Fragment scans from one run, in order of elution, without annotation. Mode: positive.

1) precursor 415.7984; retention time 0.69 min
91.054 3
117.070 3
119.086 100
120.089 6
133.064 3
135.080 12
271.227 4
281.139 5
288.289 12
397.198 10

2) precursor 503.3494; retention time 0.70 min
88.113 88
89.116 21
119.085 8
135.080 7
229.004 6
415.210 56
416.214 11
418.221 100
435.169 11
435.245 17

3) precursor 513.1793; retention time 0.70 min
379.105 4
415.209 21
416.218 4
418.219 41
435.175 4
435.246 6
453.154 12
471.164 10
503.318 100
513.180 75

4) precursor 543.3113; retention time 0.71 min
129.102 32
379.103 8
415.212 21
418.220 37
435.166 4
453.159 23
471.166 18
503.319 97
513.180 100
543.306 13

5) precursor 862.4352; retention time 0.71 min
119.086 15
297.132 21
415.211 83
418.218 28
431.205 29
432.238 34
448.236 17
503.320 100
513.178 94
543.302 14

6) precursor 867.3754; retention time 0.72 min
437.191 1
451.730 6
453.166 100
454.057 16
454.252 5
454.394 24
454.720 43
454.882 17
455.063 10
867.371 37

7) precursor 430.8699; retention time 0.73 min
119.086 30
133.066 100
149.099 7
210.195 12
227.104 9
227.204 9
277.106 14
277.120 10
277.219 26
297.134 42

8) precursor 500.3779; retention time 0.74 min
86.073 3
133.086 4
297.135 4
415.214 16
431.213 4
437.191 100
443.209 18
460.271 33
483.354 9
500.381 24

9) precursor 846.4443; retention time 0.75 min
119.086 12
135.081 4
281.139 13
295.118 3
397.202 3
413.897 2
415.212 100
432.239 45
437.197 1
846.444 29

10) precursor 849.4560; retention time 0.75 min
281.140 10
415.213 100
416.216 25
417.219 24
418.222 11
432.240 15
433.242 12
434.246 11
435.168 11
849.449 19

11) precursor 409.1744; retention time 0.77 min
175.015 28
227.048 3
230.248 3
231.079 5
275.069 10
331.132 82
385.969 1
387.194 100
404.224 5
409.174 15

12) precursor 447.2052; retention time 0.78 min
119.087 45
120.090 22
133.103 63
134.106 27
135.083 31
149.096 17
415.212 77
429.228 100
430.233 70
447.206 100

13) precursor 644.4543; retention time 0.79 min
230.248 100
430.229 2
437.191 3
447.215 2
453.168 42
473.265 85
475.150 4
535.172 8
535.326 11
644.453 28

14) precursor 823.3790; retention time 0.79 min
230.248 9
409.176 18
437.194 100
453.168 6
454.172 2
455.165 4
473.264 8
644.456 4
823.381 49

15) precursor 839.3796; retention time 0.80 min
409.173 9
425.150 38
437.195 45
453.169 100
454.173 1
455.171 3
823.382 27

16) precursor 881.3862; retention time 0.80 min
425.150 33
437.196 6
453.169 100
455.166 1
467.183 82
823.383 9
839.350 29
881.388 14

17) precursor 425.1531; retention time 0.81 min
59.064 6
119.087 1
133.061 2
425.147 100

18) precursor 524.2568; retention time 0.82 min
331.129 10
387.188 7
395.100 15
451.164 100
453.168 89
467.181 37
514.185 12
514.318 8
514.393 8
524.258 19

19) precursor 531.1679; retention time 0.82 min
331.130 14
395.102 20
433.153 8
451.164 100
453.166 53
467.182 20
489.120 8
514.393 8
524.263 16
531.167 73

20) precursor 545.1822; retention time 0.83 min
395.102 6
425.150 5
451.164 45
453.169 21
467.188 8
489.121 83
524.265 8
531.168 100
531.312 6
545.186 53

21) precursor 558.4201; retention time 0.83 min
133.086 6
415.255 7
451.164 22
453.168 10
489.117 100
531.166 51
541.394 9
545.184 61
545.349 9
558.419 59

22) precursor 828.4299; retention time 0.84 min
263.128 15
397.201 55
414.225 100
415.213 17
489.118 54
531.163 36
541.398 15
545.182 38
558.420 84
828.433 20

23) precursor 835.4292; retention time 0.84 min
397.201 20
414.225 28
415.214 6
420.195 6
421.217 100
437.193 85
489.120 9
545.184 6
558.420 14
828.437 8

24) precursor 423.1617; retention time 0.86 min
212.239 19
219.190 3
242.249 26
255.187 3
255.233 3
274.275 20
290.269 100
304.299 88
350.095 4
406.166 6

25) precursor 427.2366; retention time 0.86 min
59.063 60
212.238 16
242.251 13
274.276 18
290.269 62
304.300 61
350.101 6
406.164 9
423.159 100
427.230 76

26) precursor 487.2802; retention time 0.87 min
59.063 54
119.087 14
242.248 10
274.277 13
290.267 47
304.301 46
350.092 10
423.162 100
427.237 97
487.280 77

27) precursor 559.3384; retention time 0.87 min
59.064 17
290.270 17
304.300 15
423.157 45
427.236 46
486.177 6
486.305 27
487.172 6
487.282 75
559.341 100

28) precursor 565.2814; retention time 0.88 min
59.062 14
423.157 9
427.228 6
486.305 6
487.285 13
509.213 13
542.404 3
559.340 37
559.423 16
565.281 100

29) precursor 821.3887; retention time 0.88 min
407.183 86
423.160 5
437.195 100
453.167 58
487.283 4
509.218 9
559.342 14
559.423 6
565.281 76
821.386 43

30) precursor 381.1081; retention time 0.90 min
163.075 35
311.212 1
343.150 17
343.247 1
360.178 4
363.982 1
365.039 1
365.138 100
365.207 2
381.111 66

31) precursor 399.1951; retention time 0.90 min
119.085 17
163.076 14
227.048 4
287.071 7
317.121 4
343.130 72
365.136 95
381.112 100
381.247 3
399.200 42

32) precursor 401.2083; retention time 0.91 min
59.063 95
163.076 8
227.046 12
287.068 13
343.134 93
365.138 98
381.110 100
399.198 46
399.277 8
401.207 34

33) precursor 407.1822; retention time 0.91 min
227.048 3
287.076 5
343.135 28
351.095 3
365.139 33
381.114 32
399.199 17
399.245 4
401.207 16
407.183 100

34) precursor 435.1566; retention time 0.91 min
119.086 2
343.133 7
365.137 9
381.112 11
399.195 6
401.211 5
401.285 2
407.184 58
418.225 3
435.160 100

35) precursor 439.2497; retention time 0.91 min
119.086 18
261.114 5
343.133 5
365.136 7
381.111 6
399.200 3
401.210 4
407.184 37
435.160 100
439.250 4

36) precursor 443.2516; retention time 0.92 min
59.063 36
119.087 6
261.115 6
365.136 7
381.118 6
407.183 29
435.157 100
439.202 44
439.245 8
443.252 32

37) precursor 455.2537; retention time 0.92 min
59.063 48
261.115 3
381.111 3
407.183 20
418.227 2
435.160 53
439.202 29
443.113 5
443.254 27
455.254 100

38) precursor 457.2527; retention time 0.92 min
59.063 25
119.086 5
161.132 16
407.185 10
435.159 28
439.209 13
443.257 13
455.170 100
455.255 91
457.256 66

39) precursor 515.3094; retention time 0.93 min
59.063 31
435.163 7
439.205 2
443.259 3
455.170 23
455.255 18
457.256 23
484.218 2
484.310 26
515.312 100

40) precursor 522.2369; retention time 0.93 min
337.026 8
393.087 30
449.151 100
455.171 7
455.253 6
457.259 7
484.310 10
505.224 4
515.315 49
522.239 17

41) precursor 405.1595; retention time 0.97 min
133.064 11
134.069 4
175.016 15
187.113 4
293.034 20
332.135 4
337.181 6
349.098 81
388.195 15
405.163 100

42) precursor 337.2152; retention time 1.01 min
59.063 28
119.085 2
133.063 6
256.262 9
300.261 2
313.155 2
318.301 34
321.243 26
335.127 100
337.216 23

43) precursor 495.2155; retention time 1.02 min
119.086 3
133.065 3
263.129 19
318.301 4
335.125 12
337.210 4
351.101 27
355.217 3
397.205 38
495.215 100

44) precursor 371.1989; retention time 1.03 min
59.063 35
157.100 1
175.014 1
185.132 1
230.249 1
256.266 7
268.268 2
274.275 100
315.136 2
371.200 11

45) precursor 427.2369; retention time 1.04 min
59.063 41
119.085 7
175.015 4
256.265 7
268.264 5
274.274 100
315.135 7
371.200 39
371.288 5
427.235 61

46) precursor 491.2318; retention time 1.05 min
59.062 13
256.263 6
274.275 58
315.134 4
315.145 4
371.198 29
427.155 5
427.235 100
427.318 5
491.234 36

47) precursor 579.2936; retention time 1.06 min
184.073 37
301.141 38
550.332 4
568.340 100
579.294 8

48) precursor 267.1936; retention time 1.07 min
57.072 5
85.061 4
98.985 100
155.047 35
163.077 8
170.079 4
211.105 14
211.113 6
239.135 5
239.154 3

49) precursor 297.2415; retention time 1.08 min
133.066 13
133.098 12
149.023 100
150.027 85
155.048 59
211.110 53
239.146 21
267.173 91
279.230 15
280.164 17

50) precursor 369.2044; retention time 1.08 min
119.083 25
149.023 21
150.028 19
267.170 28
279.228 16
280.170 15
297.242 21
300.297 23
338.225 18
362.329 100

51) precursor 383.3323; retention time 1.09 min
133.065 26
239.142 14
267.175 18
280.163 13
297.242 13
300.295 18
301.141 69
362.325 53
369.209 17
383.333 100

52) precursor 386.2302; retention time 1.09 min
119.085 16
159.081 18
173.136 12
215.143 49
219.138 18
301.142 32
313.120 100
362.333 19
369.191 45
383.331 64

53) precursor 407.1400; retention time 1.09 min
149.022 48
215.142 31
313.120 100
369.194 32
383.335 45
386.210 39
391.171 43
391.194 24
391.275 15
407.142 58

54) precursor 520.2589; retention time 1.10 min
184.074 100
215.141 24
301.146 24
313.118 52
386.209 29
391.175 33
407.138 57
407.184 23
485.388 51
503.227 81

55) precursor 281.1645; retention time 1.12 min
57.073 10
121.029 6
122.033 6
135.080 5
149.023 50
150.027 84
151.028 100
206.088 7
207.093 15
281.167 18

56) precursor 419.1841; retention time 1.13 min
199.073 16
245.227 8
263.238 10
281.249 10
299.164 21
299.258 60
317.113 11
399.209 21
399.250 70
419.183 100

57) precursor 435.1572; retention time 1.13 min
199.072 7
263.234 5
281.248 6
299.161 14
299.256 34
399.200 8
399.254 36
399.342 7
419.182 100
435.157 94

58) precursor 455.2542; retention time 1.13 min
59.063 58
299.164 7
299.260 19
399.204 6
399.252 25
399.333 3
419.183 63
435.156 100
435.329 3
455.258 30

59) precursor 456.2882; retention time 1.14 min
59.063 24
88.112 8
156.139 31
299.160 5
299.261 16
399.202 8
399.254 26
419.184 57
435.157 100
456.283 95

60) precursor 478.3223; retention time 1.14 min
156.137 3
299.260 1
399.252 2
419.187 7
434.263 3
435.159 11
455.170 5
455.255 5
456.289 17
478.323 100

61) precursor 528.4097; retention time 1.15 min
385.275 100
387.280 7
456.283 2
467.363 3
478.317 46
484.387 6
511.372 2
526.294 66
526.388 2
528.413 14

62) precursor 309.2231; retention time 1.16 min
59.063 56
89.061 14
119.084 22
133.063 100
159.081 22
159.121 27
193.119 11
231.092 12
231.105 37
292.273 35

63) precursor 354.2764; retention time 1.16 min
59.057 16
88.114 92
175.130 20
195.126 33
292.254 19
309.219 19
335.278 100
352.107 23
352.243 59
352.305 33

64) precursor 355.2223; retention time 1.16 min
59.062 35
195.126 40
231.098 24
289.183 27
309.229 28
335.223 31
335.281 100
338.232 28
352.237 32
352.298 32

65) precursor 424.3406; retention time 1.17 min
133.086 5
239.150 17
335.280 12
354.272 9
355.118 5
355.221 8
379.308 21
396.193 5
396.329 12
424.344 100

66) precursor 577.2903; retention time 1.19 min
59.063 7
280.161 4
281.162 4
424.337 7
448.344 100
500.284 7
500.376 14
559.372 4
559.392 6
577.291 31

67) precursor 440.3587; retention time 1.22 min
119.086 4
133.064 8
135.079 16
207.099 27
263.128 23
301.141 10
317.115 4
397.201 100
423.338 5
440.353 6

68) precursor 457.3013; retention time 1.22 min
59.063 14
161.130 5
207.102 15
263.127 14
301.143 8
397.199 100
423.331 6
440.273 5
440.353 15
457.297 20

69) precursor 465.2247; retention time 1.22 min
207.100 15
263.130 14
301.142 9
397.201 100
405.169 17
440.275 8
440.360 8
457.297 31
457.358 9
465.222 56

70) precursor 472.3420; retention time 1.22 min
119.085 33
263.124 10
301.143 7
397.202 76
405.164 25
440.358 8
455.245 32
457.298 18
465.224 63
472.338 100

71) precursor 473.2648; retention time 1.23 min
59.063 46
263.130 4
397.202 19
405.168 9
455.241 11
456.251 4
457.294 6
465.223 11
465.247 6
473.264 100

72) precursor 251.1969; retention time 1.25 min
59.051 9
119.087 9
133.066 100
149.029 18
151.074 11
159.119 9
191.182 10
249.119 25
249.166 18
251.193 14

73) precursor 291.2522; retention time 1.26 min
133.065 38
213.238 24
249.107 25
251.180 25
255.177 76
271.221 27
273.157 24
273.181 100
273.212 22
273.263 31

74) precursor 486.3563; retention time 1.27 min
88.113 10
133.065 58
231.102 19
233.117 8
249.113 100
291.160 17
309.174 19
415.216 9
442.352 17
460.272 14

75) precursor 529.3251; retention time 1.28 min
59.063 43
133.066 17
231.102 18
249.114 92
291.159 20
309.168 15
327.091 15
442.342 23
460.273 19
529.331 100

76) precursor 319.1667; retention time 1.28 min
59.063 5
69.073 3
232.968 8
248.236 3
250.981 8
300.932 6
301.219 6
319.166 100

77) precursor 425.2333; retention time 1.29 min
133.064 9
141.091 1
147.117 2
159.021 19
211.053 1
215.084 10
291.164 3
319.166 2
371.198 100
371.262 1

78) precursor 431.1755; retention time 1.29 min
133.066 6
147.119 5
159.020 9
215.083 6
223.050 8
291.160 5
371.200 100
375.114 14
425.153 5
431.175 71

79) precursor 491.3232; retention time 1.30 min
184.074 10
223.054 9
319.049 6
371.198 66
375.113 14
425.129 4
425.342 8
431.177 100
481.202 85
491.325 54

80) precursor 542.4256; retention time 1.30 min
133.087 5
371.218 13
385.276 100
431.171 7
481.201 9
491.321 10
508.285 9
520.337 11
526.294 94
542.428 31

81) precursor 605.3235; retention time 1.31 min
59.063 8
371.229 17
385.274 83
431.174 9
491.330 8
508.285 9
526.293 100
542.336 14
542.426 56
605.325 36

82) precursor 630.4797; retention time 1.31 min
184.074 62
371.229 10
385.275 47
451.169 11
526.296 63
542.339 9
542.429 35
605.324 45
610.351 100
630.482 52

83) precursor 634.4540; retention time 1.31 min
184.073 23
385.275 26
526.294 36
542.340 8
542.432 23
605.325 22
610.349 50
617.419 16
630.478 44
634.452 100

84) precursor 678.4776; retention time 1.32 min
385.272 14
526.293 22
542.427 12
605.322 13
610.355 30
617.425 18
630.483 28
634.451 100
661.455 12
678.478 100

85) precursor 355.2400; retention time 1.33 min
59.062 26
119.086 4
133.062 6
149.059 6
212.235 3
221.121 3
240.267 15
332.182 4
332.225 8
332.333 100

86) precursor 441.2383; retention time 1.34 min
193.120 13
221.117 13
253.143 19
281.211 31
309.204 78
332.332 52
341.092 19
355.226 9
358.259 9
358.368 100

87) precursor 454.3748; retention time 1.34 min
133.086 22
281.211 29
283.175 45
309.208 66
332.329 64
341.093 25
358.367 100
437.350 25
441.238 22
454.377 52

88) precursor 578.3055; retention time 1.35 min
389.269 84
451.164 100
454.176 55
454.369 42
489.220 63
518.313 39
530.230 39
530.286 84
530.339 89
561.283 62

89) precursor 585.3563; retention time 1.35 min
389.268 37
395.106 34
451.164 100
454.169 31
489.228 42
530.229 24
530.300 70
530.366 25
561.274 88
585.358 82

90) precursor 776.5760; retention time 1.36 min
133.086 6
177.112 5
547.329 16
573.396 4
585.359 2
586.452 4
590.427 17
591.359 8
732.549 100
776.573 82

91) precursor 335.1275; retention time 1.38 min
133.066 9
149.022 100
205.088 24
281.209 9
309.214 11
309.223 7
309.251 8
313.158 9
313.185 11
313.255 12

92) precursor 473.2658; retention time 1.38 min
59.063 41
249.110 2
335.128 4
341.271 5
347.290 2
369.119 2
369.206 6
400.250 2
400.343 100
473.267 65

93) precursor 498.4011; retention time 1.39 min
133.086 8
184.073 88
327.202 9
369.211 4
400.340 86
473.263 100
478.349 3
481.383 10
496.342 87
498.399 27

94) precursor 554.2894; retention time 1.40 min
184.073 15
400.344 15
413.269 24
473.264 20
496.340 20
502.297 13
502.374 27
529.375 36
546.394 100
554.288 29

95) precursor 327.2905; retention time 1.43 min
59.063 11
98.986 11
149.023 100
153.068 12
279.094 14
285.178 28
303.183 40
320.265 13
325.224 34
325.270 23

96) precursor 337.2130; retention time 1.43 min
59.063 100
149.023 13
279.167 7
285.175 10
303.184 13
320.256 5
325.224 6
327.078 15
327.250 9
337.211 12

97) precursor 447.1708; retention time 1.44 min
149.024 57
285.172 21
303.182 23
349.296 17
366.264 21
391.150 15
391.286 30
413.264 55
413.333 19
447.171 100

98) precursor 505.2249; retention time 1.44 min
59.063 26
149.022 20
285.174 23
303.186 34
345.198 25
391.131 21
391.293 20
413.269 36
447.172 100
505.224 20

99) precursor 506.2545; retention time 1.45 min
105.072 29
119.050 21
285.171 15
303.185 32
327.077 15
369.160 18
369.182 16
447.171 100
489.226 92
506.248 23

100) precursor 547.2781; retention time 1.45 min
59.063 31
119.086 18
249.116 24
303.182 20
413.274 21
447.169 59
489.231 99
505.225 20
530.380 38
547.279 100

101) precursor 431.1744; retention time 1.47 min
159.120 5
223.050 4
271.087 4
273.183 11
301.140 100
375.112 7
375.154 13
377.171 45
377.279 6
431.176 52

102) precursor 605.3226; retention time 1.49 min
59.064 2
133.087 4
177.112 3
301.143 2
371.229 4
415.257 30
556.445 11
583.446 3
600.473 100
605.326 17

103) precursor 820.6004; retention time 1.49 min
133.088 3
415.256 11
556.445 7
600.469 63
605.327 16
605.428 36
621.280 3
621.399 100
635.389 4
820.602 56

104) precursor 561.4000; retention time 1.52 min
184.073 94
283.225 4
314.338 5
358.368 21
361.175 6
397.202 3
397.236 3
403.205 3
522.353 98
561.394 100

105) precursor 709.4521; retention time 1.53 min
184.072 6
283.223 2
358.368 6
361.180 2
522.357 27
561.278 2
561.393 62
649.358 2
649.449 100
709.448 59

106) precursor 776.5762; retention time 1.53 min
133.086 4
177.111 4
522.358 5
547.336 16
561.400 9
591.361 2
649.449 16
709.447 30
732.549 100
776.574 31

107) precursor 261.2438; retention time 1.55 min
71.092 28
98.973 34
149.018 34
149.027 100
151.150 24
157.020 24
160.040 37
177.048 58
205.108 52
233.119 66

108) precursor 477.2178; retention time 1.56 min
159.115 16
183.041 7
189.125 12
229.002 13
341.272 8
355.195 6
372.221 6
400.341 100
435.171 22
477.218 8

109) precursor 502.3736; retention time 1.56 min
88.113 1
124.999 2
184.073 34
313.275 2
359.207 1
478.330 11
485.307 2
485.347 3
496.341 100
502.374 7

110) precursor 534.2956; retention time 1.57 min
184.073 5
313.275 5
381.299 7
459.249 34
478.332 7
485.351 5
496.339 75
502.364 8
518.324 100
534.299 22

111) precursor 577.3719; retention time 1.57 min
459.249 24
475.224 4
478.327 4
496.339 48
502.378 6
518.321 56
534.298 21
534.348 19
534.427 4
577.368 100

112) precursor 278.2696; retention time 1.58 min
57.072 47
57.082 25
71.088 49
89.063 37
107.073 100
149.023 36
158.009 37
176.022 26
261.236 42
261.250 27

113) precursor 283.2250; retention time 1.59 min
123.116 21
125.082 9
145.098 10
149.026 13
151.046 10
176.029 16
194.035 19
261.243 100
278.250 20
283.225 81

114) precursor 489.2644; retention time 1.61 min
59.062 2
133.085 6
177.112 7
195.123 2
239.150 3
283.175 82
426.359 24
451.363 20
468.389 100
489.265 2

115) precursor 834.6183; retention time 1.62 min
133.086 5
177.112 4
327.201 6
495.390 2
512.417 22
533.343 19
591.361 13
635.385 6
790.592 100
834.618 67

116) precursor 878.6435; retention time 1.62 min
133.086 3
177.112 3
327.202 4
512.417 14
533.343 13
591.362 10
635.390 11
790.591 88
834.616 100
878.640 56

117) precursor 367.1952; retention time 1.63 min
56.967 2
59.064 4
88.115 33
89.115 11
110.978 2
119.017 4
227.058 4
231.068 2
267.087 3
367.195 100

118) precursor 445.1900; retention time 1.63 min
133.086 5
223.052 6
239.149 96
335.181 4
367.196 20
389.127 9
407.262 4
407.336 48
424.359 100
445.194 32

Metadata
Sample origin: Mus musculus
Material: retinal tissue
Time: 1 year old
Genotype: Abca1/Abcg1 double knockout, rod specific
Data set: Metabolomics Workbench ST000682 - GNPS - Retinal tissue knockout to study efflux of cholesterol (AGCA1/G1 double KO - TY and LysM cre) - part II
Keywords: Metabolomics Workbench, ST000682, MS analysis
